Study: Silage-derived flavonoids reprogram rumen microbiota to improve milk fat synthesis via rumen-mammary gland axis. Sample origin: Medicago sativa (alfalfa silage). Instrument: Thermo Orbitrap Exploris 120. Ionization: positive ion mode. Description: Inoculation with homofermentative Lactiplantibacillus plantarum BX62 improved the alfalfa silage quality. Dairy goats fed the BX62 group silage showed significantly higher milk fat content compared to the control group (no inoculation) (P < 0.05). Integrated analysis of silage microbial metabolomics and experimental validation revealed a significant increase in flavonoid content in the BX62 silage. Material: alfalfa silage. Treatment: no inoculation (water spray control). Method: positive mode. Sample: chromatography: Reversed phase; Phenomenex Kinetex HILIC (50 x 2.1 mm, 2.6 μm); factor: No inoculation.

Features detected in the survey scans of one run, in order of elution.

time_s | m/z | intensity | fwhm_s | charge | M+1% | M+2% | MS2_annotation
257 | 299.2578 | 4.1e7 | 4 | 1 | 20 | 2 | C18H35O3+
257 | 339.2515 | 2.3e7 | 7 | 1 | 20 | - |
258 | 297.2422 | 3.0e7 | 6 | 1 | 21 | - |
258 | 317.2686 | 1.7e7 | 4 | 1 | 19 | - |
258 | 303.2316 | 1.1e7 | 7 | 1 | 22 | - |
258 | 335.2194 | 5.7e7 | 6 | 1 | 19 | - |
258 | 330.2637 | 1.6e7 | 5 | 1 | 21 | - |
258 | 338.2685 | 1.2e7 | 3 | 1 | 23 | - |
258 | 317.1721 | 1.0e7 | 3 | 1 | 18 | - |
258 | 943.5256 | 6.1e7 | 8 | 1 | 53 | 17 |
258 | 319.2265 | 4.5e7 | 5 | 1 | 22 | - |
258 | 359.2191 | 2.0e7 | 5 | 1 | 22 | - |
260 | 84.0806 | 1.3e8 | 5 | - | - | - | C5H10N+
260 | 279.2316 | 1.5e7 | 9 | 1 | 20 | - | C18H31O2+
261 | 965.5074 | 1.2e7 | 11 | 1 | 53 | - |
261 | 381.2613 | 2.5e7 | 5 | - | - | - |
261 | 322.2738 | 1.2e7 | 5 | 1 | 22 | - | C20H36NO2+
262 | 426.3214 | 1.1e7 | 3 | 1 | 27 | - | C24H44NO5+
262 | 278.2477 | 1.1e7 | 4 | 1 | 20 | - | C18H32NO+
262 | 443.3884 | 1.1e7 | 3 | 1 | 28 | - |
262 | 311.2216 | 1.1e7 | 4 | 1 | 21 | - | C18H31O4+
263 | 291.1953 | 2.0e7 | 4 | 1 | 21 | - |
263 | 337.2357 | 4.0e7 | 10 | 1 | 19 | 2 |
263 | 323.2216 | 1.1e7 | 3 | 1 | 19 | - |
264 | 331.1876 | 1.1e7 | 4 | 1 | 18 | - |
265 | 342.2633 | 1.4e7 | 3 | 1 | 22 | - |
265 | 289.2160 | 1.0e7 | 3 | 1 | 18 | - | C19H29O2+
266 | 84.0806 | 1.2e8 | 4 | - | - | - | C5H10N+
266 | 347.2190 | 5.7e7 | 3 | 1 | 20 | - |
266 | 308.2216 | 2.3e7 | 7 | 1 | 18 | - |
266 | 307.2266 | 1.7e7 | 4 | - | - | - | C19H31O3+
267 | 293.2108 | 2.8e8 | 5 | 1 | 20 | 2 |
267 | 315.1926 | 2.8e8 | 4 | 1 | 20 | 2 |
267 | 219.1741 | 1.2e8 | 3 | 1 | 16 | 1 |
267 | 333.2034 | 2.3e7 | 3 | 1 | 20 | - |
267 | 607.3967 | 2.0e7 | 3 | 1 | 39 | 11 |
267 | 349.2349 | 1.8e7 | 4 | 1 | 22 | - |
267 | 331.1668 | 1.7e7 | 4 | 1 | 19 | 7 |
267 | 277.2158 | 4.4e8 | 3 | 1 | 20 | 2 | C18H29O2+
267 | 275.2003 | 1.6e8 | 5 | 1 | 20 | - | C18H27O2+
267 | 553.4247 | 9.8e7 | 3 | 1 | 38 | 8 | C36H57O4+
267 | 342.2999 | 3.6e7 | 4 | 1 | 22 | 3 | C20H40NO3+
267 | 402.3940 | 1.3e7 | 5 | 1 | 27 | 5 |
268 | 358.3676 | 4.3e7 | 5 | 1 | 24 | 3 | C22H48NO2+
268 | 335.2577 | 1.1e7 | 4 | 1 | 22 | - | C21H35O3+
269 | 84.0806 | 1.3e8 | 4 | - | - | - | C5H10N+
269 | 819.4496 | 1.1e7 | 4 | 1 | 46 | 14 | C42H68NaO14+
270 | 797.4677 | 3.9e7 | 5 | 1 | 46 | 13 |
270 | 305.1658 | 1.6e8 | 3 | 1 | 18 | 2 |
270 | 283.1838 | 1.5e8 | 3 | 1 | 17 | 2 |
270 | 153.0482 | 4.7e7 | 3 | 1 | 9 | - |
270 | 321.1398 | 1.1e7 | 3 | 1 | 18 | 9 |
270 | 213.1057 | 1.0e7 | 3 | 1 | 13 | - |
272 | 84.0806 | 1.2e8 | 3 | - | - | - | C5H10N+
272 | 102.0911 | 3.9e7 | 2 | 1 | 5 | - | C5H12NO+
272 | 85.0758 | 1.7e7 | 2 | - | - | - | C4H9N2+
272 | 280.2633 | 1.6e7 | 3 | 1 | 20 | - | C18H34NO+
272 | 296.2581 | 1.3e7 | 3 | 1 | 17 | - | C18H34NO2+
272 | 200.2007 | 1.1e7 | 3 | 1 | 13 | - |
273 | 361.2347 | 1.4e8 | 3 | 1 | 22 | - | C20H34NaO4+
273 | 321.2422 | 6.2e7 | 4 | 1 | 22 | - | C20H33O3+
273 | 303.2317 | 4.1e7 | 3 | 1 | 21 | 2 |
273 | 356.2794 | 3.4e7 | 4 | 1 | 21 | 2 | C20H38NO4+
273 | 377.2087 | 1.0e7 | 4 | 1 | 23 | 7 |
273 | 281.2109 | 1.8e7 | 3 | 1 | 19 | - |
273 | 384.3108 | 1.7e7 | 4 | 1 | 23 | - | C22H42NO4+
273 | 235.1691 | 1.2e7 | 4 | 1 | 17 | - |
273 | 382.2949 | 1.9e7 | 4 | 1 | 24 | - |
274 | 551.2652 | 1.1e7 | 3 | 1 | 33 | - |
274 | 363.2507 | 4.3e7 | 4 | 1 | 23 | - |
274 | 341.2685 | 2.7e7 | 3 | 1 | 21 | 2 |
274 | 323.2579 | 2.2e7 | 10 | 1 | 23 | - |
274 | 305.2473 | 1.1e7 | 4 | 1 | 21 | - |
275 | 337.2371 | 3.5e7 | 3 | 1 | 22 | - |
275 | 359.2191 | 1.8e7 | 3 | 1 | 21 | - |
275 | 291.1953 | 1.3e7 | 3 | 1 | 18 | - | C18H27O3+
275 | 319.2261 | 1.2e7 | 3 | 1 | 20 | - |
275 | 102.0911 | 3.1e7 | 3 | - | - | - | C5H12NO+
275 | 85.0758 | 1.3e7 | 2 | - | - | - |
276 | 278.2194 | 2.3e7 | 5 | 1 | 9 | - |
276 | 328.2843 | 9.7e7 | 4 | 1 | 21 | 2 | C19H38NO3+
276 | 365.2681 | 4.5e7 | 5 | 1 | 24 | - | C22H37O4+
277 | 295.2265 | 1.7e8 | 5 | 1 | 20 | 2 | C18H31O3+
277 | 277.2159 | 1.2e8 | 5 | - | - | - |
277 | 84.0806 | 1.2e8 | 1 | - | - | - | C5H10N+
277 | 317.2085 | 8.6e7 | 4 | 1 | 19 | 2 |
278 | 390.3001 | 2.0e7 | 4 | 1 | 25 | 4 | FA 18:4 amide of leucine, C24H39NO3 [M+H]+
278 | 325.2736 | 1.7e7 | 3 | 1 | 19 | - |
278 | 941.5103 | 1.1e7 | 6 | 1 | 55 | 20 |
278 | 367.2834 | 2.1e7 | 4 | 1 | 22 | - |
279 | 327.2893 | 2.0e7 | 4 | - | - | - |
279 | 345.2998 | 1.2e7 | 4 | 1 | 22 | - |
279 | 84.0806 | 1.2e8 | 7 | - | - | - | C5H10N+
280 | 424.3056 | 1.2e7 | 4 | 1 | 25 | - | C24H42NO5+
280 | 291.2317 | 1.7e8 | 3 | 1 | 21 | 2 | C19H31O2+
280 | 307.2266 | 9.3e7 | 3 | 1 | 21 | 2 | C19H31O3+
280 | 329.2086 | 3.8e7 | 3 | 1 | 22 | - |
280 | 275.2004 | 1.8e7 | 4 | 1 | 19 | - | C18H27O2+
280 | 383.2791 | 1.5e7 | 3 | 1 | 24 | - | C22H39O5+
280 | 331.2244 | 1.3e7 | 3 | 1 | 16 | - |
280 | 279.2317 | 5.9e7 | 3 | 1 | 20 | 2 | C18H31O2+
280 | 297.2422 | 4.5e7 | 3 | 1 | 18 | 2 |
280 | 319.2244 | 4.1e7 | 3 | 1 | 21 | 2 |
280 | 623.2503 | 1.6e7 | 3 | 1 | 40 | - |
280 | 565.2446 | 1.0e7 | 3 | 1 | 36 | 8 |
281 | 339.2529 | 2.2e7 | 3 | 1 | 23 | - |
282 | 281.2473 | 2.0e7 | 3 | 1 | 20 | - |
282 | 263.2368 | 1.7e7 | 3 | 1 | 20 | - | C18H31O+
282 | 102.0912 | 2.5e7 | 3 | - | - | - | C5H12NO+
282 | 85.0759 | 1.1e7 | 3 | - | - | - |
283 | 607.2548 | 2.6e8 | 5 | 1 | 40 | 9 |
283 | 424.2849 | 1.1e7 | 4 | 1 | 30 | 5 | C27H38NO3+
284 | 358.2951 | 1.5e7 | 7 | 1 | 23 | - |
285 | 322.2737 | 1.2e8 | 3 | 1 | 21 | 2 | C20H36NO2+
286 | 441.3726 | 6.9e7 | 3 | 1 | 33 | 5 | Soyaspongenol C, C30H48O2 [M+H]+
286 | 293.2474 | 2.4e7 | 4 | 1 | 21 | 2 |
286 | 423.3621 | 1.7e7 | 3 | 1 | 33 | 5 |
286 | 102.0912 | 2.3e7 | 1 | - | - | - | C5H12NO+
287 | 219.1742 | 2.6e7 | 3 | 1 | 17 | - |
287 | 305.2472 | 5.7e8 | 3 | 1 | 22 | 2 |
287 | 321.2421 | 3.7e8 | 3 | 1 | 22 | 2 | C20H33O3+
287 | 343.2242 | 1.1e8 | 3 | 1 | 21 | - |
287 | 345.2400 | 5.0e7 | 3 | 1 | 23 | 3 |
287 | 275.2004 | 4.8e7 | 3 | 1 | 19 | 2 | C18H27O2+
287 | 366.3002 | 2.8e7 | 3 | 1 | 22 | - | C22H40NO3+
287 | 609.4879 | 2.4e7 | 2 | 1 | 48 | 10 |
288 | 429.3727 | 2.7e7 | 13 | 1 | 31 | 6 | C29H49O2+
288 | 331.2243 | 1.6e7 | 4 | 1 | 19 | - |
288 | 364.2844 | 1.3e7 | 3 | 1 | 23 | - |
289 | 84.0806 | 1.1e8 | 4 | - | - | - | C5H10N+
289 | 349.2736 | 2.6e7 | 3 | 1 | 23 | 3 |
289 | 309.2423 | 5.9e7 | 4 | 1 | 21 | 2 | C19H33O3+
289 | 102.0912 | 2.5e7 | 1 | - | - | - | C5H12NO+
289 | 85.0759 | 1.0e7 | 1 | - | - | - |
291 | 621.2710 | 3.1e7 | 2 | 1 | 40 | 10 |
291 | 228.2320 | 2.0e7 | 3 | 1 | 16 | - |
291 | 601.4256 | 1.8e7 | 5 | 1 | 44 | 12 |
291 | 341.3049 | 2.1e7 | 3 | 1 | 21 | - | C21H41O3+
291 | 299.2580 | 1.9e7 | 3 | 1 | 19 | - |
292 | 549.2493 | 2.9e8 | 3 | 1 | 38 | - |
292 | 307.2630 | 1.8e8 | 3 | 1 | 22 | 2 |
292 | 311.2580 | 2.1e7 | 3 | 1 | 21 | - | C19H35O3+
292 | 347.2559 | 1.3e7 | 5 | 1 | 21 | - |
294 | 295.2630 | 2.6e7 | 3 | 1 | 21 | - |
294 | 593.2758 | 2.0e7 | 2 | 1 | 39 | - |
294 | 319.2631 | 1.2e7 | 3 | 1 | 21 | - | C21H35O2+
295 | 323.2579 | 1.9e8 | 4 | 1 | 23 | 3 |
295 | 345.2399 | 3.7e7 | 4 | 1 | 20 | - |
295 | 277.2161 | 2.7e7 | 5 | 1 | 20 | - | C18H29O2+
295 | 102.0911 | 2.0e7 | 2 | - | - | - | C5H12NO+
295 | 305.2474 | 2.0e7 | 4 | 1 | 24 | - |
295 | 368.3158 | 1.6e7 | 5 | 1 | 25 | - | C22H42NO3+
295 | 324.2892 | 2.5e8 | 3 | 1 | 22 | 3 |
295 | 336.3258 | 4.4e7 | 3 | 1 | 24 | 2 |
295 | 259.2054 | 2.7e7 | 3 | 1 | 19 | - |
296 | 352.3208 | 3.8e7 | 3 | 1 | 25 | 2 | C22H42NO2+
296 | 393.2998 | 1.8e7 | 3 | 1 | 27 | - |
296 | 635.2864 | 4.9e7 | 3 | 1 | 41 | 13 |
297 | 551.2653 | 2.4e7 | 3 | 1 | 35 | 7 |
297 | 381.2788 | 1.7e7 | 3 | 1 | 27 | 3 | C26H37O2+
297 | 397.2737 | 1.3e7 | 2 | 1 | 30 | - |
298 | 280.2632 | 5.1e8 | 3 | 1 | 19 | 2 | C18H34NO+
298 | 263.2368 | 4.9e7 | 4 | 1 | 19 | 2 |
298 | 559.5198 | 3.7e7 | 2 | 1 | 40 | 8 | C36H67N2O2+
298 | 245.2262 | 1.1e7 | 5 | 1 | 20 | - | C18H29+
298 | 604.5302 | 1.1e7 | 2 | 1 | 43 | - | C38H70NO4+
299 | 325.2736 | 8.0e7 | 3 | 1 | 22 | 2 | C20H37O3+
299 | 279.2318 | 1.9e7 | 3 | 1 | 22 | 3 |
299 | 347.2557 | 1.5e7 | 3 | 1 | 21 | - |
299 | 609.2705 | 3.6e8 | 3 | 1 | 40 | 9 |
299 | 625.2655 | 7.7e7 | 2 | 1 | 37 | 9 |
299 | 333.2787 | 1.3e7 | 3 | 1 | 25 | - |
300 | 84.0806 | 7.4e7 | 2 | - | - | - | C5H10N+
300 | 102.0912 | 2.9e7 | 2 | - | - | - | C5H12NO+
300 | 563.2652 | 1.6e7 | 2 | 1 | 41 | 10 |
300 | 651.3177 | 1.4e7 | 2 | 1 | 44 | - | C38H43N4O6+
300 | 349.2729 | 1.0e7 | 2 | 1 | 21 | - |
300 | 309.2786 | 1.7e8 | 2 | 1 | 22 | 2 | C20H37O2+
300 | 591.2607 | 3.2e7 | 2 | - | - | - |
300 | 327.2893 | 2.1e7 | 2 | 1 | 21 | - |
301 | 593.2750 | 4.6e9 | 5 | - | - | - |
301 | 595.2801 | 4.0e8 | 5 | 1 | 15 | 2 |
301 | 592.2673 | 1.9e7 | 4 | - | - | - |
302 | 615.2563 | 1.3e7 | 3 | 1 | 38 | 8 |
302 | 1185.5439 | 1.2e7 | 4 | 1 | 65 | 24 |
303 | 594.2770 | 1.8e9 | 5 | - | - | - |
303 | 593.3563 | 1.0e7 | 5 | - | - | - |
304 | 593.3386 | 2.5e7 | 5 | - | - | - |
304 | 784.5781 | 1.8e7 | 3 | 1 | 46 | 13 | C40H82NO13+
304 | 300.2894 | 2.0e7 | 3 | 1 | 20 | - |
304 | 325.2735 | 1.7e7 | 3 | 1 | 21 | - |
304 | 297.2786 | 1.1e7 | 3 | 1 | 21 | - |
305 | 740.5518 | 2.4e7 | 3 | 1 | 45 | 14 | C38H78NO12+
305 | 347.2943 | 1.4e7 | 3 | 1 | 28 | 3 |
305 | 745.5074 | 1.1e7 | 3 | 1 | 41 | 11 |
306 | 551.2651 | 1.3e7 | 3 | 1 | 33 | 10 |
306 | 696.5253 | 3.6e7 | 3 | 1 | 37 | 12 |
306 | 701.4807 | 1.7e7 | 3 | 1 | 35 | 10 |
306 | 326.3052 | 2.5e7 | 3 | 1 | 22 | 3 |
306 | 577.2815 | 1.1e7 | 4 | 1 | 40 | - |
307 | 256.2632 | 4.6e8 | 2 | 1 | 17 | 1 |
307 | 84.0806 | 5.4e7 | 9 | - | - | - | C5H10N+
308 | 637.3018 | 7.1e7 | 3 | 1 | 43 | 10 |
308 | 652.4994 | 4.2e7 | 2 | 1 | 37 | 10 |
308 | 657.4545 | 2.4e7 | 3 | 1 | 38 | 10 |
308 | 537.5350 | 2.1e7 | 2 | 1 | 38 | 8 |
308 | 635.4723 | 1.3e7 | 2 | 1 | 40 | 8 |
308 | 680.5307 | 1.2e7 | 3 | 1 | 40 | 12 | C36H74NO10+
308 | 327.2890 | 2.0e7 | 3 | 1 | 22 | - |
308 | 607.2908 | 8.7e8 | 4 | 1 | 41 | 9 |
308 | 591.4455 | 1.2e7 | 3 | 1 | 38 | 10 |
309 | 282.2786 | 1.6e9 | 3 | 1 | 20 | 2 |
309 | 613.4279 | 3.3e7 | 2 | 1 | 34 | 8 |
309 | 608.4725 | 3.1e7 | 3 | 1 | 33 | 10 |
309 | 265.2524 | 2.7e7 | 3 | 1 | 18 | 2 | C18H33O+
309 | 636.5043 | 1.6e7 | 2 | 1 | 37 | 13 |
309 | 563.5507 | 2.3e8 | 3 | 1 | 39 | 8 | C36H71N2O2+
309 | 378.2998 | 1.5e7 | 4 | 1 | 28 | - | C23H40NO3+
309 | 876.6615 | 1.1e7 | 3 | 1 | 46 | 17 |
310 | 569.4020 | 2.2e7 | 3 | 1 | 33 | 8 |
310 | 564.4469 | 1.7e7 | 3 | 1 | 33 | - |
310 | 392.3158 | 5.8e7 | 2 | 1 | 25 | 4 | FA 18:3 amide of leucine, C24H41NO3 [M+H]+
310 | 311.2943 | 3.7e7 | 2 | 1 | 21 | - |
310 | 653.2967 | 2.1e7 | 2 | 1 | 39 | 10 |
310 | 832.6352 | 1.4e7 | 3 | 1 | 53 | 15 | C42H90NO14+
310 | 592.4782 | 1.4e7 | 3 | 1 | 45 | 9 |
310 | 654.1893 | 1.2e7 | 3 | 1 | 39 | 49 |
311 | 533.2548 | 2.4e7 | 2 | - | - | - |
311 | 535.2696 | 3.9e9 | 3 | 1 | 37 | 7 |
311 | 788.6089 | 2.4e7 | 3 | 1 | 46 | 13 |
311 | 525.3763 | 1.1e7 | 2 | 1 | 39 | - |
312 | 534.2618 | 1.9e7 | 3 | - | - | - |
312 | 1069.5332 | 6.5e7 | 3 | 1 | 74 | 28 |
312 | 744.5827 | 2.8e7 | 3 | 1 | 41 | 13 | C38H82NO12+
312 | 749.5385 | 1.2e7 | 3 | 1 | 43 | - |
313 | 1155.5700 | 2.3e7 | 3 | 1 | 76 | 33 |
314 | 700.5568 | 3.0e7 | 3 | 1 | 37 | 10 |
314 | 705.5115 | 1.1e7 | 3 | 1 | 42 | 7 |
314 | 621.3065 | 1.1e9 | 5 | 1 | 42 | 10 |
315 | 656.5303 | 2.8e7 | 3 | 1 | 39 | 9 |
315 | 661.4853 | 1.1e7 | 3 | 1 | 31 | 10 |
316 | 612.5046 | 2.6e7 | 3 | 1 | 33 | 8 |
317 | 568.4272 | 1.1e8 | 5 | 1 | 44 | 10 |
317 | 683.3228 | 1.6e7 | 2 | 1 | 44 | 12 |
318 | 551.4245 | 1.2e8 | 3 | 1 | 43 | 10 |
318 | 568.4751 | 1.9e7 | 3 | 1 | 36 | 7 |
318 | 635.3229 | 4.0e7 | 3 | 1 | 40 | 9 |
319 | 84.0806 | 5.1e7 | 7 | - | - | - | C5H10N+
319 | 549.2854 | 6.6e8 | 3 | 1 | 38 | 8 |
319 | 524.4521 | 1.9e7 | 3 | 1 | 30 | 6 | C28H62NO7+
319 | 789.4218 | 1.3e7 | 4 | 1 | 53 | - |
320 | 697.3382 | 6.2e7 | 3 | 1 | 49 | 12 |
320 | 426.3002 | 2.5e7 | 5 | 1 | 28 | 5 | C27H40NO3+
320 | 480.4259 | 1.5e7 | 3 | 1 | 32 | - | C26H58NO6+
320 | 328.3209 | 1.2e7 | 3 | 1 | 22 | - |
320 | 485.3812 | 1.1e7 | 3 | 1 | 24 | - |
321 | 394.3315 | 4.3e7 | 3 | 1 | 26 | 3 |
321 | 508.4572 | 1.1e7 | 3 | 1 | 33 | - |
321 | 116.0705 | 1.1e7 | 6 | - | - | - |
321 | 593.2759 | 1.3e8 | 3 | 1 | 39 | 8 |
321 | 441.3728 | 1.5e7 | 3 | 1 | 31 | - | 11-oxo-alpha-amyrin, C30H48O2 [M+H]+
322 | 284.2945 | 5.1e8 | 2 | 1 | 19 | 2 |
322 | 427.3572 | 3.6e7 | 3 | 1 | 35 | - |
322 | 661.3387 | 2.0e7 | 4 | 1 | 44 | - |
322 | 567.5825 | 1.6e7 | 2 | 1 | 39 | - |
322 | 310.3103 | 6.3e7 | 2 | 1 | 22 | 2 |
322 | 391.2843 | 2.9e7 | 2 | 1 | 29 | - |
322 | 464.4310 | 1.2e7 | 3 | 1 | 29 | - |
323 | 649.3384 | 4.4e7 | 3 | 1 | 43 | 10 |
323 | 596.1836 | 2.5e7 | 2 | 1 | 33 | 46 |
323 | 665.2971 | 2.4e7 | 4 | 1 | 45 | 11 |
323 | 595.1765 | 1.7e7 | 2 | - | - | - |
323 | 691.3849 | 1.2e7 | 2 | 1 | 42 | 12 |
324 | 563.3009 | 1.7e9 | 3 | 1 | 39 | 8 |
324 | 336.3259 | 2.7e7 | 3 | 1 | 26 | - |
326 | 675.3540 | 3.6e7 | 3 | 1 | 46 | 12 |
326 | 568.4271 | 7.9e7 | 6 | 1 | 43 | 10 |
327 | 551.4248 | 5.4e7 | 4 | 1 | 42 | 9 |
327 | 663.3541 | 6.4e7 | 3 | 1 | 46 | 11 |
327 | 84.0806 | 4.4e7 | 4 | - | - | - |
327 | 463.3783 | 1.1e7 | 3 | 1 | 30 | - | C29H51O4+
328 | 326.3417 | 3.8e7 | 3 | 1 | 24 | 2 |
328 | 885.5524 | 2.7e7 | 5 | 1 | 63 | - |
328 | 625.3176 | 1.0e7 | 3 | 1 | 47 | 10 |
330 | 370.3315 | 2.9e7 | 3 | 1 | 24 | 3 | C22H44NO3+
330 | 577.3174 | 1.9e7 | 3 | 1 | 40 | 9 |
330 | 731.4167 | 1.2e7 | 3 | 1 | 50 | 14 |
330 | 639.3330 | 4.3e7 | 2 | 1 | 47 | 10 |
330 | 425.3780 | 1.3e7 | 3 | 1 | 34 | 4 |
332 | 84.0806 | 4.7e7 | 8 | - | - | - |
332 | 677.3698 | 1.4e7 | 3 | 1 | 46 | 12 |
333 | 663.4532 | 1.7e8 | 4 | 1 | 47 | 11 |
333 | 708.5110 | 1.9e7 | 6 | 1 | 48 | 12 |
333 | 706.4958 | 1.5e7 | 5 | 1 | 47 | - |
336 | 1000.7877 | 4.8e7 | 3 | 1 | 70 | 26 |
336 | 570.5093 | 1.5e7 | 5 | 1 | 38 | 8 |
337 | 338.3413 | 5.7e8 | 4 | 1 | 24 | 3 |
337 | 675.6759 | 8.6e7 | 2 | 1 | 49 | 12 | C44H87N2O2+
338 | 887.5660 | 1.0e7 | 15 | 1 | 59 | 20 |
338 | 871.5721 | 1.4e8 | 7 | 1 | 60 | 19 |
339 | 84.0806 | 4.7e7 | 2 | - | - | - |
339 | 617.3486 | 2.4e7 | 3 | 1 | 43 | 10 |
341 | 429.3726 | 1.1e8 | 5 | - | - | - | C29H49O2+
341 | 430.3774 | 5.8e7 | 4 | 1 | 20 | 3 |
341 | 605.3486 | 2.8e7 | 3 | 1 | 42 | 8 |
341 | 575.5037 | 1.4e7 | 13 | 1 | 41 | 23 | C37H67O4+
341 | 687.4961 | 1.2e7 | 12 | 1 | 43 | 17 | C38H72O8P+
341 | 445.3676 | 4.2e7 | 5 | 1 | 33 | 5 | C29H49O3+
343 | 102.0912 | 1.1e7 | 2 | - | - | - | C5H12NO+
345 | 354.3730 | 5.5e7 | 4 | 1 | 26 | 3 |
345 | 611.3651 | 5.9e7 | 5 | 1 | 44 | 10 |
346 | 656.4230 | 1.2e7 | 4 | 1 | 46 | 11 |
347 | 84.0807 | 5.3e7 | 2 | - | - | - | C5H10N+
349 | 554.5148 | 1.6e7 | 5 | 1 | 37 | 8 |
349 | 102.0912 | 1.0e7 | 2 | - | - | - | C5H12NO+
350 | 84.0807 | 6.1e7 | 4 | - | - | - | C5H10N+
351 | 102.1276 | 1.7e7 | 5 | - | - | - | C6H16N+
351 | 128.1433 | 1.2e7 | 8 | 1 | 9 | - | C8H18N+
352 | 593.2761 | 6.1e7 | 4 | 1 | 40 | 8 |
352 | 84.0807 | 6.9e7 | 4 | 1 | 6 | - | C5H10N+
352 | 102.1276 | 1.7e7 | 3 | 1 | 7 | - | C6H16N+
353 | 88.1120 | 1.7e7 | 6 | 1 | 6 | - | C5H14N+
353 | 282.2792 | 2.6e7 | 4 | 1 | 20 | 2 | C18H36NO+
354 | 316.2847 | 1.9e7 | 5 | 1 | 21 | 2 |
354 | 102.0913 | 2.1e7 | 2 | 1 | 6 | - |
355 | 84.0807 | 6.0e7 | 4 | - | - | - | C5H10N+
357 | 104.9922 | 4.3e7 | 3 | - | - | - |
